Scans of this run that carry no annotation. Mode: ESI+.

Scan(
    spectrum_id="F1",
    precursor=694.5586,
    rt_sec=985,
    peaks={414.0490: 16, 442.0014: 57, 443.0273: 16, 552.2678: 34, 553.3182: 11, 572.3756: 21, 638.4883: 13, 666.4816: 100, 667.5227: 40, 692.3784: 9}
)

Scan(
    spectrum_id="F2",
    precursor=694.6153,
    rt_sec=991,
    peaks={442.0135: 77, 443.0154: 44, 552.2408: 30, 571.2756: 23, 572.3171: 65, 638.4413: 21, 665.8979: 22, 666.4456: 100, 667.3882: 45, 692.2563: 31}
)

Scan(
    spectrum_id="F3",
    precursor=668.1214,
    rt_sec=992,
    peaks={270.8663: 6, 481.3342: 15, 584.1588: 6, 586.3588: 47, 587.3490: 100, 587.8909: 9, 588.2674: 23, 593.2412: 7, 648.4709: 8, 665.3676: 11}
)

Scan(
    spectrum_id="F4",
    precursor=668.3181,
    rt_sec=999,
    peaks={371.0530: 30, 482.1468: 26, 568.3030: 25, 586.3876: 37, 587.3356: 100, 588.3169: 36, 599.5126: 47, 600.3871: 66, 648.3031: 27, 648.5735: 57}
)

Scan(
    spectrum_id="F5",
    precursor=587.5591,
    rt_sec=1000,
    peaks={295.2444: 91, 334.1334: 31, 432.0869: 42, 474.0596: 100, 474.3449: 32, 475.1022: 63, 530.1982: 42, 531.3275: 85, 568.2797: 33, 569.4052: 32}
)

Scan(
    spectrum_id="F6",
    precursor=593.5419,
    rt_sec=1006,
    peaks={252.9403: 90, 280.9906: 85, 313.0049: 82, 339.1128: 86, 353.2092: 68, 363.8654: 64, 378.0786: 100, 513.9634: 68, 574.4663: 63, 574.7520: 62}
)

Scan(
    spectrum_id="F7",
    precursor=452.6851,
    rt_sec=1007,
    peaks={172.0428: 5, 184.1316: 6, 238.8826: 7, 310.2155: 12, 312.2452: 100, 313.3507: 24, 377.1472: 4, 434.8370: 7}
)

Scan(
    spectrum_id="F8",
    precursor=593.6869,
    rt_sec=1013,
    peaks={286.9906: 68, 320.9906: 100, 339.1240: 65, 342.1159: 73, 463.0223: 74, 491.0216: 67, 509.0295: 69, 535.4518: 59, 573.1158: 57, 574.3252: 71}
)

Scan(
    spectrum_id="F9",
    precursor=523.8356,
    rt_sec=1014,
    peaks={192.9589: 26, 283.0508: 100, 298.1782: 36, 303.9909: 34, 327.8969: 41, 426.1155: 32, 439.9335: 48, 442.8533: 40, 463.0533: 32, 505.3029: 63}
)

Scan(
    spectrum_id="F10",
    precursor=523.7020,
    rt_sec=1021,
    peaks={221.8658: 44, 282.0847: 31, 298.1778: 35, 367.0536: 33, 384.8968: 34, 443.0011: 51, 455.9907: 54, 479.2817: 100, 507.3609: 56, 508.2419: 40}
)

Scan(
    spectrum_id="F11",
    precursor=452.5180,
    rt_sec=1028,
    peaks={184.0528: 7, 278.9398: 15, 310.2010: 28, 312.2123: 100, 313.2349: 30, 324.1463: 4, 369.0233: 10, 406.7381: 5, 433.3157: 5, 445.2531: 12}
)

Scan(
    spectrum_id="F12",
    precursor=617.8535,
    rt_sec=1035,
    peaks={313.0087: 91, 339.2881: 69, 453.9078: 43, 461.0844: 58, 534.0271: 57, 534.9739: 67, 535.9550: 100, 556.2427: 48, 569.6244: 45, 609.1495: 46}
)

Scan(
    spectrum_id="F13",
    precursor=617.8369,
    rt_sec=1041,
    peaks={319.0219: 42, 323.9281: 51, 361.1438: 100, 362.0945: 46, 529.1484: 44, 535.6445: 90, 557.0219: 54, 557.2510: 50, 572.3660: 43, 576.2092: 44}
)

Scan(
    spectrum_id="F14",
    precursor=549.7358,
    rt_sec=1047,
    peaks={282.1151: 38, 327.1468: 73, 338.0542: 40, 386.1154: 56, 463.3032: 100, 467.2125: 52, 503.3037: 58, 525.3073: 34, 526.2729: 51, 532.2091: 58}
)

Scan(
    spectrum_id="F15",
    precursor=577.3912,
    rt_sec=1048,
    peaks={283.8655: 57, 334.8658: 71, 411.8969: 52, 441.1798: 45, 495.2718: 43, 504.8344: 62, 517.0529: 61, 529.1840: 100, 555.3343: 64, 575.2201: 100}
)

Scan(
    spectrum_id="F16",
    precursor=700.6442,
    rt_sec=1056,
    peaks={282.0744: 7, 300.0759: 5, 647.6028: 7, 664.6661: 14, 665.6061: 14, 680.7346: 17, 681.1729: 4, 682.6786: 100, 683.5681: 54, 683.7857: 10}
)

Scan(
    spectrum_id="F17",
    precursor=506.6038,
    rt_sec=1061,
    peaks={213.0218: 14, 268.1213: 100, 269.2121: 12, 341.0894: 10, 341.9554: 29, 342.9192: 10, 343.9368: 12, 423.9000: 28, 424.2888: 9, 463.5545: 12}
)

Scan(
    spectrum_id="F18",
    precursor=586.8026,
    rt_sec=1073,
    peaks={282.0163: 12, 283.1551: 10, 499.1466: 5, 524.8654: 5, 540.9312: 7, 550.0214: 9, 550.4198: 5, 557.0534: 6, 568.4502: 100, 569.4397: 43}
)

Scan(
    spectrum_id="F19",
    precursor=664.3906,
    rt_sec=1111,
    peaks={332.0189: 33, 334.0200: 31, 338.0479: 31, 495.0274: 20, 551.1916: 31, 551.4437: 16, 552.1650: 39, 607.3622: 100, 608.2860: 29, 649.8995: 11}
)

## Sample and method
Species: Fungi
Acquired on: amaZon X
Preparation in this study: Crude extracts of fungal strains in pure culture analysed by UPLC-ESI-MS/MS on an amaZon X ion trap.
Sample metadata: method: UPLC-ESI-MS/MS, amaZon X; setting: root endosphere isolate; material: crude extract of pure fungal culture
Data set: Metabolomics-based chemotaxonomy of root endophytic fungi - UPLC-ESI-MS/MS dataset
